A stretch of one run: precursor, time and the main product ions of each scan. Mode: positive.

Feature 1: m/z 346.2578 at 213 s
intense at m/z 346.257.
moderate at m/z 91.055	113.098	139.109	155.105	163.076	173.113	233.156	311.226.
faint at m/z 95.086	138.101	139.073	165.070	328.241.

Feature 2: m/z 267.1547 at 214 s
intense at m/z 267.156.
faint at m/z 123.042	136.114	145.097	151.073	155.110	177.160	183.093	209.125	215.034	221.151	231.135	249.119	265.139.

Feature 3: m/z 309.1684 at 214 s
intense at m/z 309.165.
moderate at m/z 107.054	111.073	132.137	177.098	187.112	209.125	291.192	293.171	301.162	307.164.
faint at m/z 109.069	249.117	273.154.

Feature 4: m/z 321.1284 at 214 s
intense at m/z 321.125.
faint at m/z 123.040	139.114	159.119	167.114	192.131	193.089	195.091	219.078	249.151	283.156	305.180	319.123	319.151.

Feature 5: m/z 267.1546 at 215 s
intense at m/z 267.152.
moderate at m/z 125.023	168.075	179.105	249.149	257.155.
faint at m/z 95.063	113.096	153.101	160.987	165.033	171.117	207.143	231.137.

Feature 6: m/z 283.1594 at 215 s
intense at m/z 107.048	189.130.
moderate at m/z 107.025	108.047	147.078	190.131.
faint at m/z 108.094	115.081	125.056	133.067	153.129	189.088	251.158	265.250.

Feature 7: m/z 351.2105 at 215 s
intense at m/z 349.150	349.198.
moderate at m/z 174.065	221.117.
faint at m/z 101.059	107.050	149.059	154.087	181.091	190.061	213.041	293.135	298.172	333.210.

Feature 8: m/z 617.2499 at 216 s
intense at m/z 617.255.
moderate at m/z 133.081.
faint at m/z 89.058	125.059	177.110	203.098	210.118	279.137	305.135	337.111	369.221	414.204	415.183	615.351.

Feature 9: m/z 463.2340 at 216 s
intense at m/z 107.049	187.111	252.126	283.168	284.170	307.163	308.168	349.177	373.189	445.210	461.191.
moderate at m/z 173.060	251.168	307.128.

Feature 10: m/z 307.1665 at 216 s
intense at m/z 129.062	133.074	147.076	157.064	159.061	183.101	187.110	189.128	213.120	215.133	244.136	269.080	291.159	305.143.

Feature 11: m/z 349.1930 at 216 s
intense at m/z 99.047	107.052	109.104	139.116	181.035	195.098	245.116	246.125	289.142	293.132	293.162	315.128	347.159	347.216.

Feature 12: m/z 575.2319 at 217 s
intense at m/z 365.135.
moderate at m/z 337.097	366.130.
faint at m/z 101.018	222.121	233.059	233.079	281.097	335.146	353.206	363.173	365.187	367.215	405.195.

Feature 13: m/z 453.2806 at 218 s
intense at m/z 451.262.
moderate at m/z 451.143.
faint at m/z 125.057	137.063	139.073	169.051	173.129	218.086	233.187	249.152	251.166	279.157	309.127	401.236.

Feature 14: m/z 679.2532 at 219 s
intense at m/z 337.104	365.134.
moderate at m/z 338.112	366.136.

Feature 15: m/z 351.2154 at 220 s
intense at m/z 349.192.
moderate at m/z 105.034	107.047	117.071	139.075	165.027	183.096	207.098	269.128	277.108	291.139	307.200	329.096	332.187.

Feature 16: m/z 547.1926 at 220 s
intense at m/z 337.103.
moderate at m/z 233.078	338.106.

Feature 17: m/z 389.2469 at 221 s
intense at m/z 389.250.
moderate at m/z 373.190.
faint at m/z 109.092	149.022	161.095	167.066	189.112	227.134	234.064	245.135	291.091	319.105	355.218	369.131.

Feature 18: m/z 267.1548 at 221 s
intense at m/z 267.154.
moderate at m/z 93.067	173.096	249.099	249.157	251.098.
faint at m/z 109.073	177.114	205.052	225.030	229.044	231.136	250.120	256.037.

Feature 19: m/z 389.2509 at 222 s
intense at m/z 389.249.
moderate at m/z 155.102	217.073	245.133	359.147	369.133.
faint at m/z 167.068	227.121	235.066	305.073	319.104	351.123	373.197	374.199.

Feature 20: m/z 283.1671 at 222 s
intense at m/z 107.049	283.165.
moderate at m/z 189.125	247.223	265.253	281.130	281.163.
faint at m/z 83.053	105.031	107.079	114.067	183.105	246.227	247.133.

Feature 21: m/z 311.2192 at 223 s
intense at m/z 165.130	193.162	211.171	275.165	293.217	309.161.
moderate at m/z 107.084	121.094	199.156	235.164	257.179	276.188	291.139	309.220.

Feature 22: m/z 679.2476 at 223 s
intense at m/z 337.106	365.134.
moderate at m/z 338.114	366.138	679.238.
faint at m/z 227.132	335.187	363.183	365.189	367.204.

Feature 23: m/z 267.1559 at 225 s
intense at m/z 98.984	121.097	147.089	167.108	168.070	177.035	181.123	183.904	211.181	247.086	248.113	249.144	251.153	265.153.

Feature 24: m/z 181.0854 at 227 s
intense at m/z 135.082	163.071.
moderate at m/z 93.063	105.035	134.031	137.066	141.937	157.019.
faint at m/z 160.107	171.198.

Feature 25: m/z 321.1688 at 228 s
intense at m/z 321.169.
moderate at m/z 203.065	319.149.
faint at m/z 127.076	143.108	152.986	161.081	165.122	185.049	209.160	261.099	267.050	267.127	275.160.

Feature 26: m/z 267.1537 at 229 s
intense at m/z 267.156.
moderate at m/z 249.152.
faint at m/z 95.042	116.063	119.093	121.065	139.114	146.068	158.046	191.071	246.049	248.209	249.110	251.196.

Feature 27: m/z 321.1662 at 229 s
intense at m/z 319.148.
moderate at m/z 124.049	135.082	155.062	196.947	199.086	214.109	233.137	243.124	261.069	261.110	265.141	319.205	319.660.

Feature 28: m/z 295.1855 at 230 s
intense at m/z 209.117	277.172	295.189.
moderate at m/z 99.079	123.081	127.111	164.101	180.139	191.104	209.061	259.164	264.116	277.212	293.173.

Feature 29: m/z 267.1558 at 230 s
intense at m/z 119.092	141.069	165.114	249.118	251.167.
moderate at m/z 147.058	149.103	239.188	245.118	249.154	249.190	261.108	265.078	265.127.

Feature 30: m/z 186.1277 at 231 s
intense at m/z 163.120	186.128.
moderate at m/z 97.107	105.020	121.062	145.100	155.024	162.010	163.095	163.930.
faint at m/z 127.093.

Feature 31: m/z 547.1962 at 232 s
intense at m/z 337.099.
moderate at m/z 233.080	338.106.
faint at m/z 335.188	338.061.

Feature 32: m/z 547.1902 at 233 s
intense at m/z 337.100.
moderate at m/z 233.079	338.106.
faint at m/z 335.176	337.158.

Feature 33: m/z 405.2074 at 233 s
intense at m/z 217.105	227.130	245.133	387.206.
moderate at m/z 98.106	125.090	199.101	231.128	233.085	269.136	387.178	388.198	389.218	403.219.

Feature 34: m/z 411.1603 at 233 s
intense at m/z 411.162.
moderate at m/z 351.138	409.241.
faint at m/z 109.061	149.093	209.116	209.152	227.155	251.118	253.110	257.122	291.062	295.220	352.150.

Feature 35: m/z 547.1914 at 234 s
intense at m/z 337.104.
moderate at m/z 233.079	261.107	338.110.
faint at m/z 155.110	262.119	307.145	309.160	337.030	338.053	354.243	433.151.

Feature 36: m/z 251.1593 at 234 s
intense at m/z 251.157.
moderate at m/z 97.066	161.099.
faint at m/z 109.104	127.043	187.091	214.039.

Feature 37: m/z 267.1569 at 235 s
intense at m/z 267.153.
faint at m/z 105.037	107.078	147.090	189.007	191.076	207.088	209.158	231.169	247.166	248.175	249.136	249.173	254.018.

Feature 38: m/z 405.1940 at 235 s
intense at m/z 405.190.
moderate at m/z 99.080	105.035	123.081	150.027	175.118	217.106	249.122	261.101	263.109	281.135	287.109	403.163	403.210.

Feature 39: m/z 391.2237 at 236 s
intense at m/z 373.218.
moderate at m/z 125.098	167.030	168.097	203.132	213.112	227.132	245.066	245.133	246.138	307.120	357.211	375.222	389.197.

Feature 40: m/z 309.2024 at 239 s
intense at m/z 109.089	139.037	209.167	227.166	273.179	291.188	307.185.
moderate at m/z 105.034	121.097	127.066	141.081	167.048	169.094	201.146.

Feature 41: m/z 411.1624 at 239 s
intense at m/z 409.258	411.166.
moderate at m/z 101.061	144.056	149.060	157.125	170.088	185.070	191.041	265.104	351.109	378.130	409.154	409.219.

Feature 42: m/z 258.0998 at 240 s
intense at m/z 105.033	197.008	215.023.
moderate at m/z 160.989	163.074	164.060	164.078	165.086	209.062	216.025	239.138	240.133	255.065	258.102.

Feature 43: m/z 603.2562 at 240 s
intense at m/z 365.134.
moderate at m/z 261.110	366.138.
faint at m/z 262.112	367.207.

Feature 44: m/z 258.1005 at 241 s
intense at m/z 215.021	258.099.
moderate at m/z 105.035	160.990	163.075	164.077	179.004	191.060	197.002	239.133	240.126.
faint at m/z 106.036	209.059	233.042.

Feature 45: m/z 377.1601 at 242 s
intense at m/z 258.101.
moderate at m/z 105.034	149.063	160.993	259.110	295.080	313.093.
faint at m/z 106.038	163.081	175.006	179.000	209.074	215.018	249.102.

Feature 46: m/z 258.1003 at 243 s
intense at m/z 105.027	160.992	163.077	164.078	191.054	197.006	215.021.
moderate at m/z 163.055	178.999	182.999	199.075	209.072	214.973	240.126.

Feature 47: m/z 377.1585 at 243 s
intense at m/z 258.103	295.082.
moderate at m/z 105.037	150.069	160.997	165.122	191.065	197.051	199.087	213.101	217.137	261.182	323.187	375.229.

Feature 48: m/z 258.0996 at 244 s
intense at m/z 105.033	164.082	215.021	258.097.
moderate at m/z 106.042	160.986	163.073	179.000	183.998	197.005	197.091	214.985	239.119	240.134.

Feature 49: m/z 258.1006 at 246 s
intense at m/z 105.033	163.075	164.073	197.012	215.019	258.099.
moderate at m/z 106.035	117.092	160.990	179.000	197.079	239.123	240.127	241.144.

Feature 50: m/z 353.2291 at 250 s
intense at m/z 353.229.
moderate at m/z 351.216.
faint at m/z 107.081	149.052	155.043	174.123	177.087	249.138	253.158	267.055	285.175	331.071	351.100	351.159.

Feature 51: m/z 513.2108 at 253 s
intense at m/z 261.105	275.083.
moderate at m/z 99.030	203.091	233.082	259.090	262.115	267.150	272.069	303.204	438.669	439.195	511.247	511.305.

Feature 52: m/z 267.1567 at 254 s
intense at m/z 267.154.
faint at m/z 111.123	123.001	162.121	173.074	197.080	199.101	201.110	208.117	209.120	248.164	249.141	251.160	253.198.

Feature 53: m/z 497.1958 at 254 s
intense at m/z 259.091	261.108	497.201.
moderate at m/z 262.113.
faint at m/z 175.103	377.155	437.175.

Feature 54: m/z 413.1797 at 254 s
intense at m/z 149.061	203.089.
moderate at m/z 93.063	109.064	165.126	175.113	179.149	193.089	235.114	247.116	257.096	295.152	307.108	411.238.

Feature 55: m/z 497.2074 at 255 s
intense at m/z 259.094	261.108.
moderate at m/z 260.097	497.202.
faint at m/z 262.111.

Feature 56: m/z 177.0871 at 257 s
intense at m/z 177.086.
moderate at m/z 177.060.
faint at m/z 177.035.

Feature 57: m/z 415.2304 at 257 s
intense at m/z 261.108	415.226.
moderate at m/z 227.128	235.136	259.085	397.216.
faint at m/z 171.099	189.101	225.153	233.088	262.108	299.134	377.223	413.276.

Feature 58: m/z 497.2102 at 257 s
intense at m/z 259.092	261.109.
faint at m/z 175.115	259.047	261.053	262.113	377.147	437.176	438.181.

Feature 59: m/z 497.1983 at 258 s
intense at m/z 261.107	497.196.
moderate at m/z 259.082.
faint at m/z 139.110	175.108	235.132	262.087	262.124	377.162	437.169	463.266	495.179	495.222	495.249.

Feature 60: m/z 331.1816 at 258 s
intense at m/z 149.059	177.090.
moderate at m/z 119.046	121.027	127.081	169.083	177.062	195.099	243.081	253.123	301.086	315.127	329.133	329.198.

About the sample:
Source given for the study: environmental samples
Instrument: maXis
Method: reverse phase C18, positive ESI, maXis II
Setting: temperate forest facility
Treatment: cadaver decomposition
Material: soil swab near human cadaver
Project: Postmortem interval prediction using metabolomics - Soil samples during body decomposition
